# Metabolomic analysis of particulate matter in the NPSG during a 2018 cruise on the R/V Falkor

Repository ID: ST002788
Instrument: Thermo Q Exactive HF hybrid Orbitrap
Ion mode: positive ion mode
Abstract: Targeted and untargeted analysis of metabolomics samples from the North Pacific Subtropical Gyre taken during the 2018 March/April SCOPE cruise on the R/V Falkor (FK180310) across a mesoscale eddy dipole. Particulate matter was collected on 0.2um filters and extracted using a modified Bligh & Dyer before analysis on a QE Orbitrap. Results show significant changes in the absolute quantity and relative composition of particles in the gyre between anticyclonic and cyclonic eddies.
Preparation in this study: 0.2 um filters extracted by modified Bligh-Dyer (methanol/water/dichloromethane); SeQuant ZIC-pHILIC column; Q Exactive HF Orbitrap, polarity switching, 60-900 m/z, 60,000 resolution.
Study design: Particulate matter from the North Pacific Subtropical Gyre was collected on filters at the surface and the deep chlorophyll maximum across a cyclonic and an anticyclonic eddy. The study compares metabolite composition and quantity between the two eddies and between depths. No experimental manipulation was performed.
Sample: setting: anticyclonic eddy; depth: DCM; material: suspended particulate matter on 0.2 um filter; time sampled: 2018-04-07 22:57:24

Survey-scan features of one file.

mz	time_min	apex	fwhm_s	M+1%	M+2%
264.181	18.29	2.7e4	12	-	-
139.087	18.30	3.0e4	8	-	-
198.040	18.30	2.3e4	14	-	-
149.133	18.32	3.2e4	11	-	-
114.055	18.32	2.9e4	8	-	-
131.082	18.32	2.6e4	23	-	-
303.959	18.33	4.6e4	143	-	-
126.103	18.33	2.8e4	23	-	-
237.987	18.35	1.6e5	185	-	-
221.023	18.35	6.2e4	223	-	-
212.938	18.35	5.1e4	147	-	-
239.964	18.35	3.5e4	145	-	-
224.128	18.35	2.9e4	15	-	-
267.977	18.36	3.1e4	54	-	-
314.002	18.36	2.5e4	22	-	-
202.108	18.36	2.4e4	13	-	-
294.155	18.38	2.3e4	21	-	-
154.948	18.40	5.7e4	183	-	-
221.987	18.40	3.8e4	135	-	-
99.532	18.43	3.0e4	14	-	-
304.923	18.46	2.6e4	19	-	-
125.020	18.46	2.5e4	7	-	-
139.087	18.46	2.3e4	8	-	-
279.159	18.47	3.3e4	34	-	-
272.150	18.47	2.6e4	8	-	-
192.062	18.49	3.0e4	58	-	-
125.986	18.49	2.9e4	94	-	-
233.981	18.49	2.6e4	8	-	-
220.118	18.51	3.5e4	119	-	-
143.055	18.51	3.1e4	114	-	-
149.133	18.51	2.4e4	8	-	-
90.526	18.52	2.9e4	17	-	-
96.089	18.52	2.4e4	22	-	-
157.980	18.54	4.2e4	138	-	-
366.212	18.54	3.0e4	12	-	-
128.019	18.54	3.0e4	24	-	-
220.154	18.54	2.4e4	15	-	-
142.086	18.55	2.6e4	11	-	-
137.133	18.57	2.4e4	16	-	-
232.984	18.57	2.3e4	7	-	-
222.953	18.59	6.0e4	148	-	-
360.202	18.59	2.4e4	26	-	-
120.033	18.60	2.5e4	31	-	-
108.081	18.62	2.6e4	27	-	-
219.989	18.65	1.1e5	147	-	-
228.232	18.65	3.1e4	25	-	-
290.269	18.65	2.7e4	12	-	-
179.997	18.68	4.1e4	229	-	-
203.092	18.70	2.5e4	16	-	-
238.951	18.71	3.9e4	156	-	-
165.064	18.71	2.9e4	16	-	-
236.953	18.73	8.9e4	130	-	-
237.954	18.73	3.6e4	139	-	-
145.934	18.73	3.2e4	45	-	-
167.143	18.73	2.8e4	40	-	-
231.123	18.73	2.6e4	13	-	-
224.128	18.73	2.5e4	9	-	-
112.087	18.73	2.4e4	18	-	-
151.035	18.74	2.3e5	366	-	-
198.008	18.74	4.9e4	178	-	-
242.139	18.74	3.2e4	14	-	-
198.149	18.74	3.1e4	71	-	-
117.103	18.74	2.7e4	40	-	-
311.185	18.74	2.7e4	9	-	-
138.028	18.74	2.4e4	16	-	-
366.212	18.74	2.4e4	7	-	-
264.181	18.76	2.4e4	10	-	-
408.259	18.77	2.4e4	7	-	-
184.105	18.79	2.6e4	29	-	-
278.212	18.81	2.3e4	4	-	-
84.045	18.82	2.7e4	16	-	-
83.086	18.85	2.4e4	13	-	-
98.995	18.87	4.8e4	337	-	-
167.068	18.87	2.8e4	25	-	-
292.139	18.87	2.6e4	12	-	-
210.113	18.87	2.6e4	5	-	-
287.149	18.87	2.5e4	12	-	-
184.181	18.87	2.5e4	6	-	-
128.019	18.88	2.9e4	37	-	-
436.254	18.90	2.7e4	34	-	-
108.081	18.95	2.6e4	26	-	-
253.180	18.95	2.3e4	12	-	-
101.071	18.96	1.9e5	4	-	-
367.094	18.96	1.8e5	75	-	-
75.056	18.96	1.7e5	4	-	-
103.087	18.96	1.6e5	4	-	-
309.041	18.96	1.6e5	89	-	-
89.072	18.96	1.5e5	4	-	-
98.072	18.96	1.4e5	189	-	-
126.103	18.96	1.3e5	8	-	-
102.067	18.96	1.2e5	5	-	-
140.082	18.96	8.4e4	5	-	-
112.087	18.96	7.5e4	8	-	-
130.967	18.96	7.2e4	111	-	-
131.082	18.96	6.6e4	4	-	-
117.103	18.96	5.6e4	7	-	-
103.051	18.96	4.7e4	20	-	-
105.066	18.96	4.5e4	19	-	-
411.989	18.96	4.4e4	62	-	-
140.997	18.96	4.2e4	269	-	-
152.082	18.96	4.1e4	162	-	-
104.908	18.96	3.9e4	252	-	-
84.045	18.96	3.6e4	19	-	-
160.097	18.96	3.3e4	66	-	-
225.149	18.96	3.2e4	59	-	-
114.055	18.96	3.0e4	18	-	-
165.114	18.96	2.9e4	12	-	-
141.006	18.96	2.8e4	29	-	-
142.086	18.96	2.8e4	15	-	-
125.020	18.96	2.8e4	11	-	-
117.091	18.96	2.7e4	7	-	-
132.066	18.96	2.7e4	15	-	-
280.176	18.96	2.6e4	12	-	-
153.102	18.96	2.4e4	10	-	-
128.107	18.98	2.7e4	10	-	-
236.149	18.98	2.6e4	19	-	-
120.033	18.98	2.5e4	16	-	-
370.895	18.98	2.5e4	6	-	-
115.095	18.98	2.5e4	16	-	-
196.974	19.00	3.6e4	140	-	-
184.181	19.00	2.7e4	27	-	-
90.526	19.01	3.9e4	37	-	-
328.904	19.01	3.2e4	63	-	-
220.990	19.03	3.3e4	111	-	-
311.185	19.03	2.6e4	10	-	-
178.123	19.05	2.5e4	6	-	-
116.002	19.06	1.9e5	310	-	-
218.955	19.06	6.4e4	78	-	-
83.050	19.06	3.2e4	22	-	-
267.977	19.06	3.1e4	13	-	-
154.123	19.06	2.5e4	5	-	-
165.064	19.06	2.5e4	12	-	-
241.155	19.08	2.8e4	12	-	-
261.946	19.09	5.7e4	148	-	-
345.916	19.09	3.5e4	125	-	-
303.926	19.09	3.2e4	67	-	-
251.128	19.09	2.6e4	12	-	-
222.149	19.09	2.3e4	12	-	-
161.999	19.14	2.6e4	13	-	-
370.895	19.15	2.4e4	10	-	-
167.143	19.17	2.7e4	52	-	-
182.024	19.19	7.3e4	321	-	-
178.963	19.19	5.4e4	145	-	-
165.114	19.20	2.5e4	20	-	-
316.176	19.20	2.4e4	24	-	-
73.077	19.20	2.3e4	8	-	-
214.144	19.20	2.3e4	10	-	-
266.160	19.25	2.9e4	41	-	-
72.045	19.25	2.6e4	11	-	-
280.264	19.27	1.3e5	61	-	-
126.103	19.27	9.3e4	6	-	-
109.076	19.27	7.9e4	14	-	-
411.989	19.27	5.0e4	15	-	-
112.087	19.27	4.0e4	34	-	-
313.144	19.27	4.0e4	125	-	-
290.269	19.27	3.4e4	34	-	-
128.082	19.27	3.2e4	9	-	-
149.133	19.27	3.2e4	32	-	-
147.117	19.27	3.2e4	74	-	-
246.134	19.27	3.0e4	79	-	-
210.113	19.27	3.0e4	22	-	-
138.066	19.27	2.9e4	35	-	-
228.069	19.27	2.9e4	9	-	-
137.133	19.27	2.9e4	15	-	-
311.185	19.27	2.9e4	7	-	-
110.105	19.27	2.8e4	11	-	-
191.107	19.27	2.8e4	19	-	-
227.212	19.27	2.8e4	41	-	-
128.107	19.27	2.7e4	12	-	-
350.181	19.27	2.6e4	32	-	-
202.108	19.27	2.6e4	12	-	-
207.138	19.27	2.5e4	7	-	-
243.207	19.27	2.5e4	15	-	-
153.102	19.27	2.5e4	7	-	-
138.055	19.27	2.3e4	20	-	-
139.087	19.30	2.9e4	20	-	-
225.149	19.30	2.8e4	43	-	-
434.869	19.30	2.6e4	46	-	-
242.139	19.30	2.5e4	24	-	-
287.149	19.30	2.3e4	36	-	-
299.149	19.31	2.7e4	26	-	-
83.086	19.31	2.3e4	30	-	-
220.920	19.33	1.0e5	133	-	-
302.925	19.33	7.3e4	110	-	-
368.897	19.33	6.2e4	53	-	-
245.935	19.33	4.2e4	82	-	-
128.019	19.33	2.7e4	30	-	-
117.091	19.33	2.3e4	22	-	-
184.105	19.34	2.6e4	22	-	-
292.139	19.34	2.3e4	12	-	-
192.062	19.36	2.6e4	19	-	-
325.201	19.36	2.4e4	15	-	-
304.923	19.38	3.3e4	65	-	-
120.033	19.39	2.5e4	13	-	-
130.933	19.39	2.4e4	23	-	-
251.128	19.45	2.5e4	10	-	-
338.217	19.45	2.4e4	42	-	-
192.062	19.45	2.3e4	16	-	-
231.123	19.47	2.9e4	50	-	-
288.924	19.48	3.8e4	81	-	-
326.884	19.50	5.7e4	50	-	-
108.081	19.52	2.7e4	8	-	-
126.103	19.53	9.1e4	4	-	-
102.067	19.53	8.6e4	8	-	-
105.066	19.53	3.7e4	28	-	-
138.066	19.53	3.5e4	25	-	-
88.051	19.53	3.4e4	14	-	-
84.045	19.53	3.4e4	19	-	-
114.066	19.53	3.3e4	10	-	-
152.082	19.53	3.2e4	41	-	-
117.102	19.53	3.1e4	9	-	-
140.107	19.53	2.6e4	8	-	-
228.069	19.53	2.5e4	8	-	-
145.934	19.55	2.6e4	32	-	-
114.055	19.55	2.4e4	21	-	-
143.040	19.56	2.4e4	14	-	-
125.020	19.56	2.3e4	14	-	-
72.081	19.58	2.3e5	387	-	-
143.030	19.58	5.6e4	278	-	-
341.104	19.59	4.7e4	347	-	-
310.310	19.59	2.6e4	13	-	-
244.935	19.64	1.6e5	84	-	-
406.244	19.64	2.7e4	11	-	-
120.033	19.64	2.5e4	17	-	-
313.143	19.64	2.4e4	15	-	-
157.122	19.64	2.4e4	6	-	-
115.095	19.64	2.3e4	17	-	-
260.912	19.66	1.0e5	75	-	-
450.846	19.66	2.8e4	16	-	-
241.155	19.67	3.5e4	34	-	-
251.128	19.67	2.6e4	6	-	-
332.170	19.67	2.3e4	15	-	-
284.927	19.69	1.6e5	56	29	-
408.223	19.69	2.6e4	15	-	-
118.035	19.70	1.5e5	294	-	-
279.159	19.70	3.1e4	52	-	-
280.176	19.70	2.6e4	37	-	-
198.149	19.72	2.8e4	7	-	-
246.932	19.73	4.3e4	81	-	-
300.905	19.75	4.6e4	56	-	-
236.149	19.75	2.6e4	35	-	-
160.097	19.75	2.5e4	7	-	-
83.050	19.75	2.3e4	11	-	-
350.899	19.77	1.1e5	33	27	27
167.013	19.77	5.7e4	205	-	-
286.924	19.77	5.3e4	50	-	-
222.149	19.77	2.8e4	16	-	-
130.134	19.77	2.7e4	9	-	-
376.878	19.77	2.7e4	10	-	-
165.114	19.77	2.5e4	17	-	-
416.871	19.78	8.8e4	21	26	-
392.855	19.78	5.1e4	20	-	-
356.280	19.78	2.5e4	15	-	-
154.123	19.78	2.3e4	15	-	-
580.790	19.80	3.3e4	6	-	-
366.876	19.80	2.7e4	7	-	-
136.087	19.80	2.7e4	22	-	-
153.074	19.80	2.6e4	22	-	-
210.113	19.80	2.5e4	14	-	-
670.754	19.80	2.4e4	6	-	-
482.843	19.81	6.0e4	12	-	-
84.045	19.81	3.0e4	12	-	-
232.191	19.81	2.6e4	29	-	-
458.827	19.83	3.9e4	25	-	-
548.815	19.83	3.8e4	13	-	-
112.087	19.83	2.8e4	11	-	-
654.778	19.87	3.4e4	9	-	-
444.852	19.89	3.8e4	6	-	-
411.989	19.89	2.8e4	17	-	-
239.164	19.91	2.5e4	16	-	-
277.199	19.92	2.8e4	11	-	-
316.212	19.92	2.6e4	25	-	-
80.980	19.94	1.1e5	17	-	-
98.991	19.94	7.0e4	23	-	-
136.022	19.94	4.9e4	122	-	-
99.532	19.94	4.3e4	44	-	-
93.022	19.94	3.8e4	202	-	-
165.031	19.94	2.7e4	5	-	-
216.086	19.95	8.7e4	47	-	-
108.081	19.95	3.8e4	22	-	-
313.143	19.95	3.1e4	10	-	-
163.033	19.97	1.8e5	26	-	-
129.332	19.97	6.7e4	6	-	-
541.815	19.97	4.6e4	11	-	-
290.269	19.97	3.9e4	36	-	-
369.189	19.97	3.5e4	10	-	-
180.940	19.97	3.1e4	8	-	-
128.082	19.97	2.6e4	12	-	-
121.973	19.98	2.2e5	25	-	-
129.031	20.00	9.1e4	4	-	-
102.128	20.00	3.2e4	165	-	-
152.082	20.03	4.8e4	14	-	-
249.185	20.03	3.8e4	183	-	-
89.060	20.03	3.6e4	123	-	-
75.100	20.03	3.2e4	12	-	-
124.087	20.04	1.6e5	6	-	-
161.999	20.04	1.4e5	38	-	-
141.001	20.04	7.2e4	41	-	-
227.289	20.04	6.8e4	5	-	-
123.010	20.04	4.6e4	16	-	-
148.967	20.04	4.4e4	11	-	-
228.123	20.04	3.3e4	54	-	-
116.071	20.06	1.2e5	541	-	-
140.017	20.06	8.5e4	16	-	-
165.012	20.06	8.1e4	15	-	-
164.921	20.06	7.3e4	18	-	-
90.526	20.06	6.3e4	16	-	-
237.110	20.06	5.8e4	9	-	-
174.946	20.06	5.6e4	13	-	-
335.978	20.06	4.8e4	7	-	-
105.954	20.06	4.2e4	285	-	-
123.965	20.07	5.1e4	69	-	-
271.115	20.08	1.1e5	26	-	-
285.131	20.08	7.2e4	8	-	-
295.152	20.08	6.0e4	17	-	-
348.878	20.08	4.5e4	8	-	-
96.045	20.08	4.2e4	4	-	-
274.165	20.08	3.6e4	7	-	-
111.056	20.10	1.0e5	645	-	-
299.148	20.10	3.8e4	26	-	-
80.948	20.12	1.4e5	29	-	-
129.030	20.12	1.3e5	5	-	-
352.876	20.12	8.6e4	23	-	-
255.159	20.12	5.0e4	6	-	-
341.157	20.13	8.8e4	11	-	-
586.786	20.13	6.7e4	8	-	-
136.022	20.13	6.6e4	10	-	-
438.833	20.13	6.2e4	6	-	-
236.072	20.13	4.6e4	12	-	-
214.939	20.15	1.3e5	47	-	-
311.146	20.15	8.3e4	23	-	-
82.945	20.15	5.9e4	14	-	-
215.128	20.16	8.2e4	6	-	-
253.142	20.16	5.7e4	7	-	-
119.090	20.18	8.8e4	417	-	-
231.116	20.19	1.6e5	348	-	-
160.965	20.19	1.5e5	42	-	-
186.912	20.19	1.2e5	16	-	-
149.117	20.19	9.9e4	52	-	-
544.828	20.19	8.5e4	10	-	-
637.783	20.19	8.0e4	7	-	-
418.847	20.21	8.2e4	15	-	-
80.980	20.21	7.4e4	5	-	-
313.996	20.21	7.3e4	22	-	-
89.108	20.21	6.4e4	84	-	-
102.975	20.21	5.2e4	7	-	-
85.077	20.22	1.3e5	12	-	-
128.817	20.22	1.1e5	10	-	-
329.157	20.22	1.0e5	27	-	-
332.869	20.24	1.8e5	39	-	-
267.121	20.25	1.1e5	32	-	-
128.917	20.25	8.6e4	8	-	-
294.952	20.27	2.2e5	34	-	-
211.094	20.27	9.3e4	20	-	-
455.846	20.27	7.7e4	8	-	-
242.914	20.28	1.9e5	39	-	-
532.814	20.28	1.5e5	26	-	-
666.321	20.28	1.0e5	6	-	-
64.987	20.28	7.5e4	18	-	-
440.829	20.30	2.2e5	31	-	-
128.875	20.30	1.6e5	21	-	-
327.141	20.30	1.2e5	14	-	-
531.835	20.30	1.0e5	7	-	-
644.840	20.30	9.7e4	10	-	-
84.056	20.30	9.2e4	161	-	-
376.859	20.30	8.2e4	8	-	-
382.866	20.30	7.2e4	5	-	-
278.159	20.30	6.6e4	8	-	-
542.319	20.30	6.1e4	8	-	-
121.966	20.31	1.3e5	132	-	-
129.061	20.33	1.6e5	22	-	-
94.547	20.33	1.2e5	14	-	-
113.071	20.33	9.2e4	54	-	-
360.923	20.33	8.0e4	19	-	-
129.102	20.33	6.7e4	14	-	-
128.878	20.34	1.4e5	6	-	-
60.064	20.34	8.7e4	38	-	-
802.782	20.36	1.6e5	6	-	-
866.760	20.36	1.1e5	8	-	-
130.087	20.36	9.9e4	10	-	-
237.110	20.36	9.2e4	15	-	-
812.805	20.37	1.4e5	10	-	-
647.780	20.37	1.1e5	4	-	-
466.858	20.40	2.2e5	14	-	-
465.846	20.40	2.1e5	62	-	-
315.907	20.40	1.4e5	15	-	-
514.834	20.40	1.4e5	17	-	-
531.816	20.40	1.2e5	18	-	-
748.331	20.40	1.2e5	15	-	-
269.136	20.40	1.1e5	20	-	-
209.942	20.40	1.0e5	8	-	-
697.822	20.40	1.0e5	5	-	-
111.039	20.40	9.7e4	8	-	-
158.027	20.42	1.6e5	21	-	-
442.862	20.42	1.3e5	27	-	-
719.304	20.42	6.6e4	8	-	-
793.765	20.43	1.5e5	10	-	-
438.864	20.43	1.1e5	23	-	-
85.077	20.43	9.3e4	10	-	-
359.895	20.43	8.7e4	6	-	-
